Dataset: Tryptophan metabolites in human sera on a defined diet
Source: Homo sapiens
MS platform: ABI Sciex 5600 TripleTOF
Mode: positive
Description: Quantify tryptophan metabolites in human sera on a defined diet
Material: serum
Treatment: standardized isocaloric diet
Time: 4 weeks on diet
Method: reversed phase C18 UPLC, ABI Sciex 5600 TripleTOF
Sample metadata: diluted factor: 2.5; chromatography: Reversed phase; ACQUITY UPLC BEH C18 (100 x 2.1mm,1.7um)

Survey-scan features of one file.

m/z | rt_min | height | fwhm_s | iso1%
329.237 | 11.00 | 4.3e2 | 14 | -
100.965 | 11.00 | 4.1e2 | 25 | -
136.074 | 11.00 | 4.0e2 | 12 | -
186.976 | 11.00 | 3.9e2 | 69 | -
143.972 | 11.00 | 3.4e2 | 14 | -
84.003 | 11.00 | 3.3e2 | 28 | -
382.275 | 11.00 | 2.2e2 | 11 | -
142.980 | 11.00 | 1.9e2 | 28 | -
90.514 | 11.00 | 1.6e2 | 28 | -
213.135 | 11.00 | 1.3e2 | 46 | -
111.091 | 11.00 | 1.3e2 | 60 | -
268.133 | 11.00 | 1.3e2 | 23 | -
123.128 | 11.00 | 6.9e1 | 39 | -
299.176 | 11.04 | 9.0e2 | 9 | -
186.078 | 11.04 | 8.9e2 | 14 | -
391.334 | 11.04 | 7.6e2 | 11 | -
249.140 | 11.04 | 6.9e2 | 9 | -
366.308 | 11.04 | 6.8e2 | 12 | -
292.261 | 11.04 | 6.4e2 | 14 | -
97.974 | 11.04 | 6.0e2 | 14 | -
352.290 | 11.04 | 6.0e2 | 11 | -
205.108 | 11.04 | 5.5e2 | 11 | -
187.080 | 11.04 | 4.7e2 | 9 | -
352.355 | 11.04 | 4.4e2 | 71 | -
114.102 | 11.04 | 4.2e2 | 14 | -
373.265 | 11.04 | 4.1e2 | 16 | -
261.161 | 11.04 | 4.1e2 | 21 | -
250.207 | 11.04 | 3.7e2 | 21 | -
130.062 | 11.04 | 3.0e2 | 25 | -
127.051 | 11.04 | 2.9e2 | 14 | -
157.101 | 11.04 | 2.8e2 | 21 | -
305.196 | 11.04 | 2.8e2 | 18 | -
139.090 | 11.04 | 2.7e2 | 16 | -
110.970 | 11.04 | 2.6e2 | 11 | -
179.125 | 11.04 | 2.5e2 | 23 | -
123.094 | 11.04 | 2.5e2 | 11 | -
295.185 | 11.04 | 2.4e2 | 7 | -
371.362 | 11.04 | 2.2e2 | 14 | -
167.935 | 11.04 | 1.9e2 | 21 | -
161.030 | 11.04 | 1.9e2 | 14 | -
367.343 | 11.04 | 1.8e2 | 16 | -
350.296 | 11.04 | 1.7e2 | 21 | -
234.008 | 11.04 | 1.7e2 | 14 | -
161.113 | 11.04 | 1.7e2 | 32 | -
123.067 | 11.04 | 1.5e2 | 25 | -
177.147 | 11.04 | 1.5e2 | 11 | -
126.067 | 11.04 | 1.5e2 | 25 | -
230.172 | 11.04 | 1.4e2 | 14 | -
218.138 | 11.04 | 1.4e2 | 23 | -
383.252 | 11.08 | 7.7e2 | 7 | -
153.143 | 11.08 | 4.0e2 | 9 | -
209.105 | 11.08 | 1.4e2 | 18 | -
239.264 | 11.08 | 1.0e2 | 16 | -
192.159 | 11.19 | 3.4e2 | 11 | -
163.129 | 11.19 | 1.1e2 | 37 | -
242.312 | 11.23 | 9.9e2 | 12 | -
365.239 | 11.23 | 3.0e2 | 16 | -
207.197 | 11.23 | 2.5e2 | 14 | -
325.241 | 11.23 | 1.6e2 | 14 | -
308.258 | 11.23 | 1.6e2 | 18 | -
368.345 | 11.23 | 1.6e2 | 18 | -
189.184 | 11.23 | 1.5e2 | 14 | -
103.965 | 11.23 | 1.1e2 | 83 | -
207.161 | 11.31 | 9.6e2 | 12 | -
229.169 | 11.31 | 8.8e2 | 28 | 19
225.174 | 11.31 | 7.5e2 | 12 | -
265.172 | 11.31 | 7.0e2 | 12 | -
353.238 | 11.31 | 5.3e2 | 21 | -
251.158 | 11.31 | 4.7e2 | 16 | -
209.140 | 11.31 | 4.0e2 | 16 | -
346.283 | 11.31 | 3.3e2 | 16 | -
235.159 | 11.31 | 3.2e2 | 11 | -
99.977 | 11.31 | 2.7e2 | 41 | -
189.148 | 11.31 | 2.5e2 | 21 | -
321.204 | 11.31 | 1.8e2 | 18 | -
269.169 | 11.31 | 1.1e2 | 32 | -
167.088 | 11.31 | 9.1e1 | 18 | -
197.102 | 11.31 | 8.2e1 | 21 | -
311.221 | 11.31 | 7.6e1 | 14 | -
145.944 | 11.35 | 5.5e2 | 28 | -
237.174 | 11.35 | 4.9e2 | 16 | -
113.973 | 11.35 | 3.5e2 | 60 | -
336.169 | 11.35 | 2.4e2 | 32 | -
218.133 | 11.35 | 2.3e2 | 39 | -
227.190 | 11.35 | 2.1e2 | 18 | -
329.200 | 11.35 | 2.0e2 | 14 | -
271.187 | 11.35 | 2.0e2 | 25 | -
213.134 | 11.35 | 1.9e2 | 41 | -
307.188 | 11.35 | 1.9e2 | 21 | -
243.911 | 11.35 | 1.9e2 | 25 | -
382.269 | 11.35 | 1.9e2 | 30 | -
123.067 | 11.35 | 1.8e2 | 51 | -
188.074 | 11.35 | 1.8e2 | 28 | -
258.917 | 11.35 | 1.8e2 | 28 | -
203.077 | 11.35 | 1.8e2 | 14 | -
128.981 | 11.35 | 1.8e2 | 25 | -
349.229 | 11.35 | 1.6e2 | 21 | -
171.016 | 11.35 | 1.6e2 | 28 | -
187.120 | 11.35 | 1.5e2 | 14 | -
183.122 | 11.35 | 1.4e2 | 21 | -
